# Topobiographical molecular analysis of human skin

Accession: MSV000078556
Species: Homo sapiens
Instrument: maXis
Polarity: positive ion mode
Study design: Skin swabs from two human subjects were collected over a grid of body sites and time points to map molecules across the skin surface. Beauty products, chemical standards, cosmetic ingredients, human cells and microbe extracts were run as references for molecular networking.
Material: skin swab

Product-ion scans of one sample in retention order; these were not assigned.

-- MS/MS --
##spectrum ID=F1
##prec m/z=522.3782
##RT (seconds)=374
(522.3745 100)
(519.3337 14)
(458.3224 14)
(457.3195 62)
(439.3108 35)
(419.3138 16)
(301.1388 18)
(298.1694 14)
(275.1521 45)
(258.1467 20)
(257.1404 45)
(239.1326 37)
(189.1254 14)
(125.0943 14)

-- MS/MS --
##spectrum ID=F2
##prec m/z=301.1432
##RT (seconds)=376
(301.1399 100)
(299.0593 22)
(281.0504 11)
(275.1560 5)
(268.0123 5)
(267.2362 6)
(258.2472 6)
(243.1515 5)
(224.2060 5)
(223.0257 6)
(207.1776 6)
(203.0801 5)
(183.1393 5)
(169.1259 5)

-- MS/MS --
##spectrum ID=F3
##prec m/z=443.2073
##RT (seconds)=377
(443.2056 100)
(441.1836 6)
(363.2499 9)
(361.2687 6)
(343.2756 6)
(341.2612 7)
(337.2294 5)
(279.2414 7)
(279.2216 5)
(272.2275 5)
(187.1457 6)
(187.1131 5)
(166.0478 5)
(165.0757 5)

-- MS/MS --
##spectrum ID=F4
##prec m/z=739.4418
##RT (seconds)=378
(445.2013 14)
(444.2069 17)
(443.2051 100)
(437.1883 4)
(421.2237 4)
(341.2704 7)
(142.9377 11)

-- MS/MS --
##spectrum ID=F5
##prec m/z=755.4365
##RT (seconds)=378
(461.1956 5)
(445.2027 4)
(444.2054 14)
(443.2056 100)
(421.2266 5)
(375.2541 5)
(363.2498 6)
(341.2637 11)
(142.9380 13)

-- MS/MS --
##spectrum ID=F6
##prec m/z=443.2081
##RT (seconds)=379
(443.2047 100)
(441.3063 5)
(382.1105 4)
(364.2499 6)
(363.2454 9)
(361.2485 7)
(341.2584 14)
(327.1954 4)
(314.2535 4)
(272.1224 4)
(242.7641 4)
(225.1626 4)
(189.9794 4)
(164.9811 4)

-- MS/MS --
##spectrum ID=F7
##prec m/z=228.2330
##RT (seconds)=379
(228.2325 100)
(226.0614 6)
(225.0820 6)
(217.1416 6)
(203.1084 6)
(185.1005 5)
(163.9399 15)
(161.0668 6)
(160.0944 7)
(153.9535 6)
(139.1092 5)
(130.1264 10)
(113.0602 6)
(97.9696 6)

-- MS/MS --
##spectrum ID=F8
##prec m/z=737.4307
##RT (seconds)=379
(444.2039 23)
(443.2050 100)
(437.1897 9)
(341.2681 4)
(331.2179 4)
(142.9371 11)

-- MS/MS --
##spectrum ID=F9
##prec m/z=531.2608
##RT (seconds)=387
(531.2566 100)
(529.3502 12)
(471.3060 2)
(453.4038 2)
(452.3904 3)
(451.2943 2)
(431.2736 2)
(427.2927 2)
(413.2527 4)
(357.3062 2)
(265.2529 2)
(233.1535 3)
(142.9387 7)
(133.0886 2)

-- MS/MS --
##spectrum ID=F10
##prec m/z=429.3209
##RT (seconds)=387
(429.3165 100)
(427.3822 5)
(427.2257 4)
(418.7259 3)
(410.3508 4)
(370.3069 4)
(324.3239 22)
(297.1879 5)
(292.2140 4)
(246.1897 4)
(185.1194 4)
(129.0596 4)
(102.0653 3)
(97.9499 3)

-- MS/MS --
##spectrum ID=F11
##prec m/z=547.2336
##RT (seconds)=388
(547.2289 100)
(545.3481 39)
(545.2073 12)
(541.8799 8)
(407.3336 13)
(403.2704 9)
(325.2097 10)
(320.7541 8)
(303.1838 8)
(282.1265 17)
(280.1169 13)
(249.1456 7)
(163.0841 8)
(147.0852 7)

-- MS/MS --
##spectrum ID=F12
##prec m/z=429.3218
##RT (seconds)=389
(429.3188 100)
(414.2990 3)
(387.2056 2)
(370.3053 2)
(369.2987 6)
(324.3226 5)
(297.1872 4)
(251.1085 2)
(233.2096 3)
(221.1471 2)
(215.1983 9)
(197.1908 2)
(179.1803 4)
(109.1017 3)

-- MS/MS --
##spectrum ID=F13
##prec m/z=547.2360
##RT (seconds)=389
(547.2317 79)
(545.3422 35)
(506.3014 12)
(470.3873 12)
(469.3910 24)
(468.3877 100)
(452.3621 20)
(451.3623 79)
(343.2255 15)
(303.1699 9)
(289.1671 12)
(283.1711 11)
(221.1370 8)
(133.0854 13)

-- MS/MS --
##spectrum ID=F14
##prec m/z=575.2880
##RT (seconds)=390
(575.2838 100)
(496.4209 3)
(495.3207 4)
(494.3030 3)
(472.3333 2)
(471.3276 4)
(456.3363 3)
(455.3329 6)
(363.2438 2)
(325.2332 2)
(271.1629 3)
(239.0864 3)
(151.0352 2)
(142.9393 8)

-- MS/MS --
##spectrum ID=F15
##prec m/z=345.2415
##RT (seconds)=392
(345.2406 100)
(343.2206 21)
(310.2414 5)
(308.1823 5)
(306.2388 7)
(303.1872 5)
(295.2363 5)
(283.1725 6)
(245.0960 5)
(185.0761 5)
(185.0274 5)
(163.0743 13)
(117.0549 10)
(105.0341 9)

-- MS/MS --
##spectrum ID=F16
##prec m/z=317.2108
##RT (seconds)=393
(317.2061 100)
(300.2667 11)
(299.2576 31)
(296.1971 10)
(289.1667 14)
(281.2463 12)
(263.2397 13)
(245.2195 14)
(235.2382 14)
(198.1578 13)
(191.1486 10)
(175.1487 10)
(149.0583 12)
(127.0753 12)

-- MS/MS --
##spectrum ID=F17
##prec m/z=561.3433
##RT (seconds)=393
(561.3397 100)
(387.2508 16)
(371.2198 14)
(359.2228 14)
(357.2324 17)
(344.2293 17)
(343.2234 83)
(329.2039 28)
(325.2101 17)
(319.1990 16)
(309.1779 14)
(291.1545 13)
(259.1651 15)
(109.0295 15)

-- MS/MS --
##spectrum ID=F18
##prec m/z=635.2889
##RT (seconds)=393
(635.2819 100)
(633.2509 11)
(557.4543 28)
(556.4377 41)
(540.4251 9)
(539.4064 10)
(371.2756 8)
(306.1161 8)
(277.0973 11)
(272.1389 9)
(242.1543 8)
(221.1413 8)
(206.0345 9)
(157.0002 8)

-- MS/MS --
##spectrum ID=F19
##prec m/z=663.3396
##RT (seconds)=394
(663.3362 100)
(564.4238 4)
(563.4044 5)
(545.3856 5)
(544.3906 11)
(543.3835 23)
(539.3486 4)
(499.3699 4)
(445.6715 4)
(327.1415 4)
(283.1166 4)
(239.0845 4)
(151.0351 3)
(142.9371 7)

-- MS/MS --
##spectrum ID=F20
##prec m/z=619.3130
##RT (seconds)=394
(619.3100 100)
(540.4254 2)
(539.4167 5)
(516.3524 2)
(500.3654 5)
(499.3584 11)
(455.3333 2)
(319.2233 3)
(301.2699 2)
(287.1458 3)
(239.0879 3)
(195.0600 5)
(142.9399 3)
(133.0861 3)

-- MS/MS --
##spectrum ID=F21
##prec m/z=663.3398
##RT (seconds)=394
(663.3348 100)
(583.3799 2)
(563.4042 6)
(562.4003 5)
(561.3940 2)
(559.3799 4)
(544.3901 7)
(543.3866 27)
(363.2450 3)
(287.1487 4)
(265.0992 3)
(239.0856 3)
(195.0615 4)
(142.9381 5)

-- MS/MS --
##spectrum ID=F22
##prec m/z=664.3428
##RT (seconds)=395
(664.3368 100)
(561.3942 9)
(545.3986 7)
(544.3855 18)
(543.3859 51)
(499.3610 6)
(287.1402 8)
(283.1130 5)
(265.1028 5)
(243.1255 5)
(239.0879 10)
(221.0761 5)
(151.0344 4)
(142.9352 11)

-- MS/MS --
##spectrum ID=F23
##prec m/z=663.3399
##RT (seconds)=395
(663.3364 100)
(583.4464 2)
(563.4039 4)
(562.4015 4)
(561.3939 3)
(545.3940 2)
(544.3873 7)
(543.3873 23)
(309.1338 2)
(287.1438 2)
(265.1016 2)
(239.0854 2)
(195.0622 2)
(142.9389 3)

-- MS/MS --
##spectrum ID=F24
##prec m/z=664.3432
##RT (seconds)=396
(664.3387 100)
(583.4386 12)
(583.3816 8)
(559.3765 7)
(544.3952 29)
(543.3875 85)
(287.1466 8)
(283.1118 9)
(265.1022 12)
(243.1213 10)
(239.0851 14)
(237.0737 7)
(195.0630 8)
(142.9383 12)

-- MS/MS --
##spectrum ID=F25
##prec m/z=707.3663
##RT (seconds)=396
(707.3619 100)
(608.4319 4)
(607.4258 14)
(606.4286 11)
(605.4201 9)
(588.4172 9)
(587.4138 35)
(407.2766 4)
(327.1346 3)
(287.1449 3)
(265.0986 7)
(243.1216 4)
(239.0854 6)
(142.9403 3)

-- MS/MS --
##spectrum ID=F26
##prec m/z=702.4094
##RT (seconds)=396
(607.4331 7)
(606.4273 38)
(605.4237 100)

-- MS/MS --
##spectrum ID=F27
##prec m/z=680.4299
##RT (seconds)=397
(677.4346 4)
(605.4224 26)
(602.4730 18)
(601.4693 56)
(600.4662 100)
(584.4410 8)
(583.4401 18)
(352.2563 7)
(351.2522 30)

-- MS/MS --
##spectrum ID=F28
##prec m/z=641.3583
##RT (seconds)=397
(639.3920 8)
(562.4040 22)
(561.3986 100)
(369.2339 13)
(348.2539 10)
(347.2550 20)
(347.2111 14)
(345.2393 14)
(319.2273 10)
(318.2123 12)
(317.2066 26)
(315.1935 30)
(293.2175 8)
(155.0904 7)

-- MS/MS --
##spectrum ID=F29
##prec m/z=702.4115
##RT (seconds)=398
(607.4368 12)
(606.4275 35)
(605.4231 100)
(587.4118 8)

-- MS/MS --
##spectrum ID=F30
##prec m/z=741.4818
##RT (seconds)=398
(650.4613 4)
(649.4495 90)
(646.4960 16)
(645.4960 39)
(644.4922 100)
(628.4602 4)
(125.0929 5)
